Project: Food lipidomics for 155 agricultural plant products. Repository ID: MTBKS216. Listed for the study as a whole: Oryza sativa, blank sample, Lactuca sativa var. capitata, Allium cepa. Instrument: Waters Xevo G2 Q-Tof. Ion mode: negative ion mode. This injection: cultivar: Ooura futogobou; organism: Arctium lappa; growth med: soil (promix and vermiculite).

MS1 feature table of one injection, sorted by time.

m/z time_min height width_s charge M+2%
455.275 2.45 1.6e2 2 - -
169.874 2.45 2.0e2 1 - -
779.464 2.46 1.7e2 2 - -
257.824 2.46 2.3e2 3 - -
847.483 2.46 2.3e2 4 - -
210.949 2.47 2.4e2 3 - -
255.818 2.48 3.2e2 1 - -
199.803 2.48 2.7e2 4 - -
106.039 2.48 2.4e2 2 - -
322.716 2.48 3.2e2 3 - -
851.484 2.49 3.1e2 1 - -
893.508 2.49 2.7e2 2 - -
454.135 2.50 3.0e2 2 - -
465.365 2.50 1.9e2 2 - -
697.488 2.50 1.5e2 2 - -
841.488 2.50 2.8e2 2 - -
672.470 2.50 1.9e2 2 - -
187.856 2.50 1.7e2 2 - -
160.843 2.51 3.0e2 2 - -
691.451 2.51 2.3e2 2 - -
148.054 2.52 1.9e2 4 - -
219.843 2.52 5.0e2 2 - -
197.807 2.53 5.5e2 3 - -
106.038 2.53 2.0e2 4 - -
762.256 2.53 1.6e2 4 - -
653.416 2.53 3.8e2 2 - -
852.529 2.53 3.0e2 3 - -
664.420 2.54 3.1e2 2 - -
852.510 2.54 6.4e2 3 - -
662.421 2.54 2.8e2 2 - -
760.270 2.54 2.7e2 2 - -
762.246 2.54 2.3e2 3 - -
851.506 2.55 6.3e2 2 - -
113.033 2.55 1.8e2 2 - -
837.445 2.55 1.8e2 2 - -
763.475 2.55 2.4e2 2 - -
672.458 2.55 3.2e2 4 - -
458.294 2.55 3.2e2 2 - -
426.280 2.55 2.3e2 3 - -
750.471 2.55 2.1e2 1 - -
636.401 2.56 3.6e2 4 - -
856.489 2.56 2.9e2 2 - -
745.432 2.56 2.9e2 2 - -
775.460 2.56 1.7e2 3 - -
636.441 2.56 1.5e2 3 - -
457.293 2.56 4.5e2 2 - -
637.386 2.56 3.8e2 4 - -
771.425 2.56 2.5e2 2 - -
425.275 2.57 5.4e2 2 - -
174.953 2.57 1.6e2 2 - -
755.457 2.58 5.8e2 4 1 -
693.460 2.58 4.4e2 3 1 -
775.483 2.58 1.9e2 1 - -
322.717 2.58 1.8e2 2 - -
124.048 2.58 3.4e2 1 - -
158.977 2.59 3.4e2 3 - -
865.509 2.59 1.7e2 2 - -
694.466 2.59 2.3e2 3 - -
670.457 2.59 2.1e2 3 - -
678.434 2.59 1.7e2 2 - -
457.284 2.59 1.7e2 1 - -
867.498 2.60 2.5e2 1 - -
845.459 2.60 2.0e2 2 - -
195.808 2.60 5.5e2 2 - -
669.443 2.60 2.3e2 1 - -
136.051 2.60 1.7e2 2 - -
868.508 2.61 5.7e2 3 - -
856.508 2.61 2.6e2 2 - -
144.880 2.61 2.6e2 2 - -
142.880 2.61 2.5e2 2 - -
107.022 2.61 2.5e2 1 - -
160.840 2.61 2.4e2 3 - -
775.471 2.61 1.9e2 1 - -
857.486 2.62 2.8e2 4 - -
821.507 2.62 2.6e2 3 - -
903.475 2.62 2.1e2 2 - -
884.495 2.62 2.0e2 3 - -
672.469 2.62 3.5e2 3 - -
106.035 2.62 2.1e2 1 - -
515.111 2.63 2.4e2 2 - -
867.518 2.63 4.8e2 3 - -
872.517 2.63 3.1e2 2 - -
842.482 2.63 2.7e2 3 - -
257.819 2.63 2.4e2 3 - -
882.444 2.63 2.3e2 3 - -
855.482 2.63 2.5e2 4 - -
854.490 2.64 3.4e2 2 - -
199.807 2.64 2.8e2 3 - -
255.823 2.64 2.6e2 7 - -
695.464 2.64 5.4e2 10 - -
160.845 2.64 3.3e2 5 - -
795.469 2.64 1.6e2 1 - -
853.469 2.65 5.0e2 2 - -
137.010 2.65 2.1e2 3 - -
806.518 2.65 2.1e2 1 - -
849.524 2.65 3.3e2 2 - -
158.972 2.65 2.1e2 3 - -
853.532 2.66 2.7e2 2 - -
590.126 2.66 1.6e2 2 - -
843.487 2.66 3.2e2 7 - -
